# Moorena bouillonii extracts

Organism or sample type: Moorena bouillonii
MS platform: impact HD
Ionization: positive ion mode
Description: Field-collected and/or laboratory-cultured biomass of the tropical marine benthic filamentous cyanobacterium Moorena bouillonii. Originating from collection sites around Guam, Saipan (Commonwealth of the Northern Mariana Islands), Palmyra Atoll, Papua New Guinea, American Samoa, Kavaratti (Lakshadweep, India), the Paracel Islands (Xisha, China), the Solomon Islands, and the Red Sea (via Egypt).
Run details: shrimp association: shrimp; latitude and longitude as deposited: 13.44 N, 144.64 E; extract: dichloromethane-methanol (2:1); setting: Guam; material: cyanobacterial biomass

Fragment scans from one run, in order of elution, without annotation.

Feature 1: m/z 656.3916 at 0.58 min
178.102  1000, 179.050  42, 179.106  126, 196.078  77, 224.112  77, 238.129  128, 320.175  68, 391.252  265, 392.256  71, 419.248  246, 420.251  68, 656.390  141

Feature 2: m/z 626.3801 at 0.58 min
148.089  1000, 149.092  114, 150.068  85, 194.099  114, 196.078  111, 238.129  177, 290.163  61, 361.241  352, 362.244  94, 389.236  317, 390.240  83, 623.032  190, 624.034  54, 626.380  135

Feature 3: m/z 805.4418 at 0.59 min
88.045  97, 164.085  577, 178.103  395, 194.063  88, 222.060  77, 277.179  200, 305.175  111, 326.129  211, 376.216  184, 386.189  110, 483.245  126, 501.257  1000, 502.259  323, 805.440  200

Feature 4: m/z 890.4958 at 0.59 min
164.086  467, 178.103  373, 238.128  306, 391.253  224, 405.232  260, 460.275  365, 488.272  591, 609.329  207, 635.345  1000, 636.347  370, 663.377  267, 872.487  357, 873.490  209, 890.495  491

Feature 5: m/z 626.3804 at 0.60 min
148.089  1000, 149.092  111, 150.068  80, 194.099  101, 196.078  108, 238.128  144, 290.164  52, 361.241  309, 362.244  80, 389.237  246, 390.240  63, 623.032  70, 626.380  100

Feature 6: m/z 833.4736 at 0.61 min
150.068  183, 178.103  474, 238.129  184, 320.176  79, 373.205  870, 374.208  211, 391.253  486, 392.256  120, 415.217  245, 416.221  72, 419.249  1000, 420.252  270, 596.332  678, 597.335  274

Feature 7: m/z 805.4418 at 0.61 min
88.045  114, 164.086  714, 165.089  80, 194.063  105, 222.060  82, 277.179  233, 305.175  118, 326.129  234, 376.216  184, 386.190  120, 483.245  136, 501.257  1000, 502.259  308, 805.440  179

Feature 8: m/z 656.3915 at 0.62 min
178.103  1000, 179.050  42, 179.106  138, 196.079  84, 224.111  81, 238.128  106, 320.176  80, 391.252  279, 392.257  57, 419.248  249, 420.251  62, 656.390  142

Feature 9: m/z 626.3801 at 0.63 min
148.089  1000, 149.092  113, 150.068  65, 194.099  103, 196.078  112, 238.128  141, 290.164  52, 361.241  301, 362.244  72, 389.236  232, 390.240  66, 623.032  84, 626.380  99

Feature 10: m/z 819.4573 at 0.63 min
178.103  1000, 179.106  126, 319.192  47, 326.129  61, 501.257  331, 502.260  105, 819.457  137

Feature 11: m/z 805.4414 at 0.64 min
88.045  116, 164.085  687, 165.089  83, 194.062  102, 222.060  90, 277.179  247, 305.176  116, 326.129  236, 376.215  195, 386.189  130, 483.245  137, 501.257  1000, 502.260  303, 805.441  179

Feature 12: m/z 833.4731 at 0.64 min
150.068  191, 178.103  544, 179.106  63, 238.129  190, 320.176  80, 373.205  867, 374.208  204, 391.253  488, 392.256  118, 415.217  241, 419.248  1000, 420.252  268, 596.332  602, 597.335  248

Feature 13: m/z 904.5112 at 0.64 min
178.103  796, 353.199  133, 377.236  560, 378.240  137, 405.233  196, 419.248  132, 426.234  130, 552.306  166, 623.345  225, 649.360  1000, 650.363  406, 667.371  137, 886.500  172, 904.511  336

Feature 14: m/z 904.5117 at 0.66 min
178.103  809, 238.128  132, 353.199  152, 377.236  574, 378.240  141, 405.232  194, 419.249  135, 552.305  150, 623.344  238, 649.360  1000, 650.363  419, 667.371  137, 886.501  179, 904.511  335

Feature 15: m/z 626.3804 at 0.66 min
148.089  1000, 149.092  113, 150.068  56, 194.099  98, 196.078  100, 238.128  144, 290.164  52, 361.240  315, 362.243  73, 389.237  250, 390.239  69, 623.031  323, 624.033  84, 626.379  105

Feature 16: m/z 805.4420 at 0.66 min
88.045  139, 164.085  783, 165.089  80, 194.063  112, 222.059  96, 277.178  244, 305.175  135, 326.129  239, 376.216  187, 386.189  128, 483.245  144, 501.257  1000, 502.260  325, 805.441  170

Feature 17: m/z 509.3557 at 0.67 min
100.083  70, 113.032  131, 126.065  42, 144.078  175, 146.094  59, 252.181  23, 366.257  23, 379.288  33, 382.252  357, 383.255  84, 459.317  22, 477.328  60, 478.331  20, 509.356  1000

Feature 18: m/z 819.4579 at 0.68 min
178.103  1000, 179.106  138, 319.192  40, 326.129  61, 501.257  288, 502.260  92, 819.457  113

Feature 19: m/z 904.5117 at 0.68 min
178.102  395, 238.129  154, 353.199  203, 377.236  401, 405.232  208, 474.293  237, 502.289  410, 552.305  139, 623.344  216, 649.360  1000, 650.363  425, 886.501  244, 887.505  136, 904.511  292

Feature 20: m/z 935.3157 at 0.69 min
100.083  1000, 101.086  56, 899.337  416, 900.340  190, 901.337  197, 902.339  76, 935.313  475

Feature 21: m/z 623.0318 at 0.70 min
148.089  164, 289.931  62, 331.945  91, 351.951  79, 393.964  170, 413.970  113, 415.967  98, 455.983  154, 475.990  183, 477.985  311, 540.004  872, 541.007  98, 558.015  277, 623.032  1000

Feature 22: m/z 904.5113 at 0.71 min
164.085  235, 289.143  204, 307.156  190, 353.198  267, 377.236  276, 405.232  249, 474.293  413, 502.288  677, 503.291  209, 623.345  206, 649.360  1000, 650.363  431, 886.500  315, 904.510  284

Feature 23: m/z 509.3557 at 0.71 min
100.083  80, 113.032  120, 126.065  43, 144.078  194, 145.080  21, 146.094  70, 148.089  27, 252.181  23, 366.256  32, 379.287  36, 382.252  347, 383.255  86, 477.329  62, 509.356  1000

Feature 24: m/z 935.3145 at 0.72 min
100.083  1000, 101.087  60, 899.338  352, 900.340  172, 901.337  158, 902.337  56, 935.314  421

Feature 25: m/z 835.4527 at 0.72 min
161.038  106, 178.102  1000, 179.106  139, 194.100  55, 222.096  185, 274.132  64, 326.129  93, 419.249  41, 483.246  99, 501.256  226, 502.260  88, 774.399  170, 775.404  90, 835.452  274

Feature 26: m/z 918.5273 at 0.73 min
178.103  646, 238.129  104, 353.199  147, 391.253  627, 392.256  156, 419.249  232, 440.250  137, 566.322  186, 637.360  224, 663.376  1000, 664.379  440, 665.382  104, 900.517  166, 918.527  249

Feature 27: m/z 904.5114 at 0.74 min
164.085  287, 289.143  232, 307.156  228, 353.199  282, 377.237  266, 405.233  245, 474.293  434, 502.288  714, 503.291  233, 623.345  191, 649.360  1000, 650.363  435, 886.501  332, 904.510  288

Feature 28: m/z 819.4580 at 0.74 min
178.102  1000, 179.106  122, 326.129  59, 501.257  277, 502.260  85, 819.457  118

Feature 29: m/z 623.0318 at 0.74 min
289.932  50, 331.944  86, 351.952  63, 393.964  162, 413.971  113, 415.966  113, 455.983  147, 457.978  50, 475.991  168, 477.986  284, 540.004  784, 541.006  100, 558.016  271, 623.032  1000

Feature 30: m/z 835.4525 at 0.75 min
161.038  115, 178.102  1000, 179.106  126, 222.095  153, 246.136  45, 274.131  63, 326.129  68, 419.247  47, 483.244  123, 501.256  214, 502.257  66, 774.397  147, 775.403  73, 835.453  249

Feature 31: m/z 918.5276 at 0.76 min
178.103  699, 238.129  104, 320.176  105, 353.199  153, 391.253  685, 392.256  175, 419.249  243, 440.250  137, 566.321  185, 637.360  216, 663.376  1000, 664.379  436, 900.516  173, 918.526  229

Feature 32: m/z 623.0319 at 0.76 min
289.932  60, 331.944  104, 351.951  69, 393.964  171, 413.970  128, 415.966  110, 455.983  166, 457.979  50, 475.991  177, 477.985  307, 540.004  857, 541.008  88, 558.015  259, 623.032  1000

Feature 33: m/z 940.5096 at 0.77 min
100.083  46, 178.102  59, 179.105  13, 515.279  13, 689.355  72, 690.355  23, 721.377  16, 735.396  144, 736.401  58, 737.410  14, 898.466  15, 936.527  17, 937.314  23, 940.509  1000

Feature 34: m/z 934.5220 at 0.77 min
178.103  567, 179.050  492, 240.108  321, 353.199  210, 391.253  222, 407.250  249, 419.249  298, 435.244  445, 566.320  177, 592.301  219, 855.457  235, 856.462  171, 873.471  205, 934.521  1000

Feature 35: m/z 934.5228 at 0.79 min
178.103  503, 179.050  519, 238.128  167, 240.108  268, 353.198  216, 391.253  201, 407.248  239, 419.248  293, 435.243  409, 592.302  179, 855.457  239, 856.463  165, 873.468  221, 934.522  1000

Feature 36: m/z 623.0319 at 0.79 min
331.944  86, 351.951  65, 393.965  160, 413.971  90, 415.967  115, 455.984  140, 457.979  56, 475.989  172, 477.986  288, 540.004  804, 541.007  84, 558.015  250, 621.418  117, 623.032  1000

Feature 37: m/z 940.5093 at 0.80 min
100.083  26, 178.103  72, 179.050  27, 497.293  26, 515.279  101, 516.281  31, 689.353  62, 690.357  33, 703.368  24, 735.395  141, 736.400  67, 936.526  32, 937.529  42, 940.510  1000

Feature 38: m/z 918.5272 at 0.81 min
178.103  808, 238.129  122, 320.176  114, 353.199  162, 391.253  746, 392.256  186, 419.249  249, 440.250  143, 566.322  183, 637.360  225, 663.376  1000, 664.379  445, 900.517  159, 918.527  226

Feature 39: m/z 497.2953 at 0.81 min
341.174  7, 343.191  139, 344.193  28, 359.186  8, 361.202  136, 362.205  30, 495.280  49, 497.296  1000

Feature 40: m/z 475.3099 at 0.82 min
109.073  96, 127.086  61, 136.051  516, 137.054  51, 153.079  129, 168.081  1000, 169.084  98, 185.109  649, 186.112  73, 321.207  402, 322.210  85, 339.218  452, 340.222  98

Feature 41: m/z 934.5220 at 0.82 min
178.102  598, 179.050  609, 240.109  311, 353.198  236, 391.254  269, 407.247  310, 419.248  300, 435.244  450, 497.297  368, 592.300  229, 855.460  296, 856.460  190, 873.471  274, 934.522  1000

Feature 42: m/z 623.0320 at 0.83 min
331.945  96, 351.953  57, 393.964  165, 413.971  97, 415.966  103, 455.982  135, 457.978  51, 475.990  159, 477.986  279, 540.004  810, 541.008  93, 558.015  253, 621.419  150, 623.032  1000

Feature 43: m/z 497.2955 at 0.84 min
343.191  132, 344.194  27, 359.187  11, 361.202  214, 362.205  44, 495.279  49, 497.296  1000

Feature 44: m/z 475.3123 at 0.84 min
109.073  87, 127.086  64, 136.051  527, 137.055  49, 153.080  138, 168.081  1000, 169.084  103, 185.109  649, 186.113  76, 321.207  387, 322.211  84, 339.219  486, 340.222  109

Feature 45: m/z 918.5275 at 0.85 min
178.103  725, 238.130  111, 353.198  186, 391.253  720, 392.256  169, 419.249  247, 440.249  141, 566.320  184, 637.361  239, 638.363  111, 663.376  1000, 664.378  447, 900.516  171, 918.528  218

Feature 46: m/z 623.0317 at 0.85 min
289.932  47, 331.944  93, 351.952  70, 393.963  166, 413.971  112, 415.967  121, 455.983  152, 475.991  161, 477.985  297, 540.004  847, 541.007  87, 558.015  255, 621.418  105, 623.032  1000

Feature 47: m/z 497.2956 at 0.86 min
343.190  123, 344.194  24, 359.186  14, 361.202  204, 362.205  44, 495.279  55, 497.295  1000

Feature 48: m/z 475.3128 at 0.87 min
109.073  92, 127.086  70, 136.051  539, 137.055  54, 153.079  137, 168.081  1000, 169.084  111, 185.109  628, 186.112  74, 321.207  355, 322.210  78, 339.218  519, 340.222  116

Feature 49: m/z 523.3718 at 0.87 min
105.040  19, 113.033  71, 120.054  20, 252.184  16, 396.269  352, 397.272  96, 459.317  73, 460.320  20, 491.345  112, 492.347  38, 521.260  15, 523.372  1000

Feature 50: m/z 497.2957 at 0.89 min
343.190  115, 344.194  27, 359.186  18, 361.202  244, 362.205  49, 495.279  60, 497.295  1000

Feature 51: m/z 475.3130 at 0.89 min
109.073  101, 127.086  69, 136.051  576, 137.055  52, 153.080  138, 168.081  1000, 169.084  116, 185.109  613, 186.112  72, 321.207  265, 322.211  59, 339.218  587, 340.222  119

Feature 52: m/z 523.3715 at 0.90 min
113.032  81, 252.183  35, 332.213  25, 364.239  19, 379.288  17, 396.268  374, 397.271  83, 409.304  16, 459.316  80, 460.319  22, 491.344  112, 492.348  32, 523.371  1000

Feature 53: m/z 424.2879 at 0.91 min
119.059  150, 135.055  198, 147.056  238, 149.037  190, 164.085  454, 165.072  121, 175.092  839, 176.095  152, 182.097  1000, 183.102  134, 342.198  285, 343.196  113, 360.244  230, 392.273  288

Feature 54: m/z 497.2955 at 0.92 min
343.191  86, 344.193  44, 345.199  10, 359.187  27, 361.202  234, 362.206  46, 495.279  72, 497.295  1000

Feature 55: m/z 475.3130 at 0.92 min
109.073  125, 125.070  42, 127.086  80, 136.051  540, 137.055  56, 153.079  141, 168.081  1000, 169.084  159, 185.110  617, 186.112  78, 321.207  188, 322.211  61, 339.219  729, 340.222  145

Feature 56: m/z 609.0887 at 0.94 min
150.014  46, 159.985  47, 171.985  184, 178.012  139, 196.024  1000, 197.027  97, 214.036  643, 215.039  57

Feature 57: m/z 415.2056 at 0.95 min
91.023  49, 105.041  53, 107.058  86, 119.059  1000, 120.062  112, 135.056  177

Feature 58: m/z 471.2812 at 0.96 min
135.055  41, 136.051  539, 151.052  140, 153.079  134, 168.081  1000, 169.083  110, 185.109  495, 186.112  59, 225.074  50, 321.207  335, 322.210  72, 339.219  65

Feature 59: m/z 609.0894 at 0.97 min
150.014  44, 159.984  42, 171.985  182, 178.012  155, 196.024  1000, 197.027  105, 214.036  652, 215.039  63

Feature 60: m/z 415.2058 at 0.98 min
105.041  57, 107.057  87, 119.059  1000, 120.062  110, 135.056  142

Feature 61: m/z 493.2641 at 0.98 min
341.175  75, 343.190  1000, 344.194  215, 345.198  47, 357.169  40, 493.264  245

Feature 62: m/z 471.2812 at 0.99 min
105.042  91, 135.057  50, 136.051  448, 151.053  166, 153.079  88, 168.081  1000, 169.083  91, 185.109  487, 186.112  67, 321.207  356, 322.210  91, 335.188  81, 469.244  41, 471.280  54

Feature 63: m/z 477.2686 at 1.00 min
105.041  8, 136.051  12, 168.081  40, 185.109  19, 308.164  7, 327.158  16, 341.174  10, 342.177  7, 343.190  114, 344.192  23, 437.233  5, 475.253  37, 477.268  1000

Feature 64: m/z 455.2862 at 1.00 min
79.021  127, 91.023  77, 95.019  71, 105.041  51, 107.057  44, 135.056  66, 136.051  230, 153.080  52, 168.081  1000, 169.084  116, 185.109  218, 321.207  181

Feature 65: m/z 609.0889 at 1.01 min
153.973  41, 159.984  45, 171.985  219, 178.012  147, 196.024  1000, 197.027  100, 214.036  616, 215.039  57

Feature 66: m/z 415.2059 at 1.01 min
91.025  97, 100.083  73, 105.042  115, 107.056  85, 119.059  1000, 120.062  172, 133.041  47, 135.056  212, 136.051  156, 168.080  184, 185.110  121, 218.100  51, 266.127  58, 281.171  85

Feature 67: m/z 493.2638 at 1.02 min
105.042  109, 135.055  85, 136.052  72, 168.082  169, 244.097  83, 245.104  104, 343.190  1000, 344.192  237, 345.202  98, 357.170  247, 361.201  99, 491.237  74, 491.297  65, 493.263  978

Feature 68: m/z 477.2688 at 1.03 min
105.041  10, 136.052  16, 168.081  37, 185.110  13, 321.157  8, 321.207  7, 323.224  8, 327.158  21, 341.173  8, 342.182  6, 343.190  118, 344.194  24, 475.253  39, 477.268  1000

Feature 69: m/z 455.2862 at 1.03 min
79.022  148, 91.024  103, 95.019  76, 105.042  65, 107.057  40, 135.055  72, 136.051  280, 153.080  45, 168.081  1000, 169.084  114, 185.109  238, 321.207  172

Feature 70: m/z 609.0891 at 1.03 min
150.013  42, 159.984  56, 171.035  51, 171.985  224, 178.013  84, 196.024  1000, 197.027  111, 214.036  526, 215.038  41

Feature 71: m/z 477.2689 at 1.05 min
105.041  12, 136.051  18, 168.081  28, 185.109  14, 308.164  11, 321.158  26, 327.158  14, 341.173  10, 343.190  112, 344.193  27, 353.185  20, 360.243  21, 475.253  49, 477.268  1000

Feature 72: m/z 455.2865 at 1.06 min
79.022  144, 91.023  90, 95.019  73, 105.041  57, 107.057  61, 135.056  54, 136.051  249, 153.079  55, 168.081  1000, 169.084  138, 185.109  193, 196.115  46, 321.207  205, 322.211  40

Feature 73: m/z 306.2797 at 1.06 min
83.054  16, 100.083  20, 125.081  99, 126.084  7, 142.110  49, 207.169  13, 207.971  7, 224.196  125, 225.199  18, 306.280  1000

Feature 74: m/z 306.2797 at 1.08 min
83.054  22, 100.083  22, 125.081  112, 126.084  8, 142.110  66, 179.973  7, 207.168  9, 207.972  9, 224.196  147, 225.199  21, 306.280  1000

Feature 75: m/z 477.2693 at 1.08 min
136.052  31, 168.081  66, 185.109  35, 308.163  16, 321.158  46, 321.206  18, 323.223  41, 343.190  122, 344.194  23, 353.185  29, 360.243  46, 448.265  18, 475.254  42, 477.269  1000

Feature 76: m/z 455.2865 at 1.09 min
79.022  135, 91.024  93, 95.019  44, 105.041  82, 107.058  51, 135.056  61, 136.051  249, 153.078  56, 168.081  1000, 169.084  150, 185.109  272, 196.114  83, 321.205  179

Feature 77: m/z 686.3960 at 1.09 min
164.085  647, 165.089  66, 224.148  65, 250.129  452, 251.133  88, 260.115  95, 278.126  1000, 279.129  182, 405.232  466, 406.236  109, 532.334  163, 533.340  56

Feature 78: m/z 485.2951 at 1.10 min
93.039  25, 105.041  51, 121.039  41, 135.054  26, 200.113  32, 331.188  83, 345.207  244, 346.211  74, 347.187  104, 361.204  27, 482.298  32, 483.240  54, 483.284  89, 485.296  1000

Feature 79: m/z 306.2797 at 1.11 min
83.053  23, 100.083  26, 125.081  119, 126.085  8, 142.110  69, 179.974  6, 207.168  11, 224.196  149, 225.199  19, 306.280  1000

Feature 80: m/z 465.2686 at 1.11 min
136.051  18, 168.081  29, 185.109  19, 309.205  10, 329.174  87, 330.175  17, 343.190  193, 344.193  44, 463.250  11, 465.268  1000

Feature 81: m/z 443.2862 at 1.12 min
136.051  543, 137.055  49, 153.079  135, 168.081  1000, 169.084  112, 185.109  492, 186.112  61, 307.191  259, 308.194  51, 321.207  254, 322.211  53

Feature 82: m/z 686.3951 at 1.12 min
150.068  175, 164.085  697, 224.149  68, 250.129  506, 251.133  75, 260.115  109, 276.110  290, 277.115  58, 278.126  1000, 279.130  171, 405.232  490, 406.236  117, 532.334  150, 533.339  66

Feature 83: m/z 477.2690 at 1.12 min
105.042  123, 136.051  511, 153.079  163, 168.081  1000, 185.109  714, 186.112  80, 321.157  88, 321.208  77, 323.222  516, 341.236  393, 345.204  108, 353.187  84, 360.243  157, 477.267  344

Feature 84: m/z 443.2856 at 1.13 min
136.051  569, 137.055  61, 153.080  134, 168.081  1000, 169.084  109, 185.109  483, 186.112  63, 307.191  231, 308.194  47, 321.207  209, 322.210  44

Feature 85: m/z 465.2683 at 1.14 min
136.050  11, 168.081  18, 185.110  11, 329.174  123, 330.177  27, 343.190  168, 344.195  33, 463.251  16, 465.268  1000

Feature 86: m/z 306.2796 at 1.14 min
83.053  17, 100.082  19, 125.081  108, 126.083  6, 136.051  14, 142.110  50, 168.081  14, 207.168  10, 207.971  7, 224.196  133, 225.199  17, 306.279  1000

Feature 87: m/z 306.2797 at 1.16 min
83.054  24, 100.083  24, 125.081  111, 126.085  10, 136.051  12, 142.110  69, 168.080  11, 207.168  8, 224.196  144, 225.199  21, 306.280  1000

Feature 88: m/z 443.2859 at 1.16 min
136.051  567, 137.055  65, 153.079  126, 168.081  1000, 169.084  105, 185.109  492, 186.113  50, 307.191  258, 308.194  47, 321.207  198, 322.210  49

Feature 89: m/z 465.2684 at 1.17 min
105.041  8, 136.051  9, 168.080  13, 185.109  9, 329.174  124, 330.177  25, 343.190  171, 344.193  36, 462.302  16, 463.254  12, 465.268  1000

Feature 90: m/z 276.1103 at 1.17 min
91.024  93, 93.038  42, 99.015  669, 105.040  104, 117.043  92, 119.059  78, 121.036  43, 135.043  82, 150.068  1000, 151.072  49, 202.060  40, 217.084  57

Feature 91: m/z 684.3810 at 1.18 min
99.015  219, 150.068  716, 151.072  72, 164.085  47, 224.148  43, 248.113  133, 276.110  1000, 277.114  184, 278.123  65, 403.217  222, 404.220  61
